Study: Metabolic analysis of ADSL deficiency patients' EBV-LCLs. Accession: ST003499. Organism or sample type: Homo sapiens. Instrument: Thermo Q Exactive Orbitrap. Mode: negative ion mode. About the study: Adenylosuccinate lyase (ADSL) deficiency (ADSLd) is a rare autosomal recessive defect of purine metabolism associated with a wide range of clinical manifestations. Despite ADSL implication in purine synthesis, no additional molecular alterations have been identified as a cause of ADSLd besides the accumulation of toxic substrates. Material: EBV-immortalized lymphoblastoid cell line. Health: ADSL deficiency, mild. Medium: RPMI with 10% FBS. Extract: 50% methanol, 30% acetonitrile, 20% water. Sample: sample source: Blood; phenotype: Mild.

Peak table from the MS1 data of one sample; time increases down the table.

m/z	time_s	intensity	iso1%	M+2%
463.194	573	5.7e4	-	-
168.028	573	4.8e4	-	-
125.900	574	3.2e5	-	-
124.040	574	1.1e5	-	-
276.008	574	1.0e5	-	-
305.016	574	9.8e4	-	-
158.046	574	9.2e4	-	-
187.098	574	8.7e4	-	-
351.142	574	7.3e4	-	-
130.066	574	7.0e4	-	-
140.986	574	6.8e4	-	-
194.059	574	5.5e4	-	-
115.921	574	5.4e4	-	-
283.119	574	5.0e4	-	-
231.099	574	4.9e4	-	-
122.968	576	1.4e5	-	-
245.126	576	1.3e5	-	-
130.036	576	7.4e4	-	-
349.163	576	7.0e4	-	-
143.916	576	7.0e4	-	-
255.088	576	6.4e4	-	-
155.947	576	6.3e4	-	-
130.059	576	5.1e4	-	-
76.970	577	4.1e5	-	-
83.036	577	8.6e4	-	-
381.204	577	7.1e4	-	-
310.903	577	6.8e4	-	-
307.103	577	6.1e4	-	-
186.077	577	6.0e4	-	-
139.077	577	5.9e4	-	-
257.998	577	5.8e4	-	-
290.988	577	4.9e4	-	-
154.947	578	6.4e5	-	-
95.980	578	5.8e5	-	-
173.957	578	5.1e5	15	-
162.960	578	3.9e5	-	-
174.955	578	3.2e5	-	-
262.006	578	2.7e5	-	-
156.067	578	1.9e5	-	-
219.187	578	1.2e5	-	-
239.077	578	1.2e5	-	-
195.906	578	1.0e5	-	-
206.950	578	9.4e4	-	-
283.103	578	9.1e4	-	-
205.072	578	7.8e4	-	-
120.046	578	7.5e4	-	-
172.062	578	6.6e4	-	-
241.081	578	6.1e4	-	-
277.145	578	5.9e4	-	-
183.066	578	5.7e4	-	-
219.088	578	5.5e4	-	-
232.925	579	6.4e5	-	-
164.035	579	3.0e5	-	-
235.954	579	2.5e5	-	-
206.047	579	1.7e5	-	-
229.072	579	1.4e5	-	-
215.093	579	1.4e5	-	-
199.007	579	1.2e5	-	-
149.046	579	1.0e5	-	-
137.036	579	1.0e5	-	-
220.083	579	7.3e4	-	-
159.030	579	7.0e4	-	-
411.090	579	6.9e4	-	-
234.922	579	6.0e4	-	-
257.103	579	5.4e4	-	-
271.119	579	5.4e4	-	-
444.199	579	5.3e4	-	-
118.005	579	5.0e4	-	-
105.019	579	5.0e4	-	-
321.002	579	4.8e4	-	-
152.044	580	2.6e5	-	-
188.939	580	1.5e5	-	-
181.072	580	1.3e5	-	-
208.935	580	9.8e4	-	-
288.121	580	9.6e4	-	-
219.141	580	7.4e4	-	-
94.971	580	6.8e4	-	-
275.054	580	5.7e4	-	-
88.032	580	5.2e4	-	-
184.028	580	5.2e4	-	-
319.004	580	5.1e4	-	-
90.045	580	5.1e4	-	-
162.077	582	1.7e5	-	-
302.073	582	1.6e5	-	-
192.037	582	1.5e5	-	-
258.009	582	1.3e5	-	-
313.932	582	1.1e5	-	-
334.897	582	1.1e5	-	-
272.883	582	1.0e5	-	-
312.012	582	6.9e4	-	-
116.960	582	6.4e4	-	-
207.087	582	6.3e4	-	-
169.051	582	6.2e4	-	-
394.147	582	6.1e4	-	-
312.915	582	6.0e4	-	-
298.001	582	5.7e4	-	-
229.083	582	5.5e4	-	-
218.067	582	5.3e4	-	-
233.103	582	5.0e4	-	-
224.093	582	4.8e4	-	-
73.030	583	4.6e5	-	-
112.052	583	7.7e4	-	-
214.045	583	6.9e4	-	-
290.030	583	6.5e4	-	-
154.037	583	6.4e4	-	-
209.082	583	5.4e4	-	-
110.072	583	4.9e4	-	-
151.076	583	4.8e4	-	-
146.966	584	1.9e5	-	-
239.040	584	1.0e5	-	-
283.078	584	7.8e4	-	-
302.102	584	6.8e4	-	-
216.037	584	6.3e4	-	-
220.767	584	5.4e4	-	-
176.044	585	1.8e5	-	-
294.904	585	1.0e5	-	-
114.936	585	7.4e4	-	-
400.868	585	6.1e4	-	-
207.051	585	5.5e4	-	-
129.092	587	6.8e5	-	-
184.968	587	2.3e5	-	-
159.066	587	2.1e5	-	-
328.028	587	1.1e5	-	-
197.022	587	1.1e5	-	-
233.924	587	9.8e4	-	-
155.059	587	5.4e4	-	-
171.006	588	6.5e5	-	-
285.537	588	1.6e5	-	-
256.096	588	1.4e5	-	-
155.035	588	6.9e4	-	-
125.900	589	2.3e5	-	-
348.097	589	9.1e4	-	-
594.064	589	7.2e4	-	-
249.109	589	7.0e4	-	-
226.049	589	5.9e4	-	-
222.915	589	5.6e4	-	-
268.925	589	5.1e4	-	-
319.100	591	1.3e5	-	-
329.103	591	7.1e4	-	-
283.974	592	1.2e5	-	-
241.012	592	6.4e4	-	-
166.040	592	5.5e4	-	-
137.001	592	4.9e4	-	-
148.005	593	3.0e5	-	-
359.956	593	1.8e5	-	-
282.977	593	1.0e5	-	-
285.064	593	1.0e5	-	-
344.979	593	7.5e4	-	-
288.077	593	6.8e4	-	-
171.031	593	6.6e4	-	-
239.014	594	3.0e5	-	-
253.970	594	2.0e5	-	-
252.884	594	1.3e5	-	-
110.008	594	9.6e4	-	-
114.936	594	6.5e4	-	-
420.119	594	6.0e4	-	-
319.941	596	1.7e5	-	-
192.990	596	1.4e5	-	-
191.995	596	1.1e5	-	-
231.987	596	1.0e5	-	-
359.934	596	8.8e4	-	-
279.007	596	5.9e4	-	-
160.849	596	5.5e4	-	-
384.972	596	4.9e4	-	-
194.906	597	6.6e5	-	-
78.919	597	2.6e5	-	-
254.882	597	1.3e5	-	-
425.906	597	6.0e4	-	-
117.929	597	5.4e4	-	-
76.970	598	3.9e5	-	-
228.932	598	3.2e5	-	-
193.035	598	1.7e5	-	-
156.943	598	1.4e5	-	-
219.167	598	1.0e5	-	-
219.208	598	7.6e4	-	-
85.013	598	5.0e4	-	-
96.977	599	4.2e5	-	-
211.061	599	5.9e4	-	-
159.103	599	5.4e4	-	-
140.978	601	8.4e4	-	-
298.047	601	6.3e4	-	-
181.014	601	4.9e4	-	-
276.064	602	1.6e5	-	-
125.900	603	2.7e5	-	-
313.001	603	1.3e5	-	-
378.973	603	9.7e4	-	-
154.051	603	5.5e4	-	-
207.036	604	4.7e5	-	-
273.008	604	2.8e5	-	-
145.041	604	1.2e5	-	-
397.005	604	1.1e5	-	-
230.039	606	2.6e5	-	-
357.077	606	2.1e5	-	-
397.070	606	1.1e5	-	-
325.126	606	9.1e4	-	-
322.114	606	8.2e4	-	-
334.106	606	7.7e4	-	-
99.082	606	5.5e4	-	-
347.103	606	5.4e4	-	-
168.043	607	5.8e5	-	-
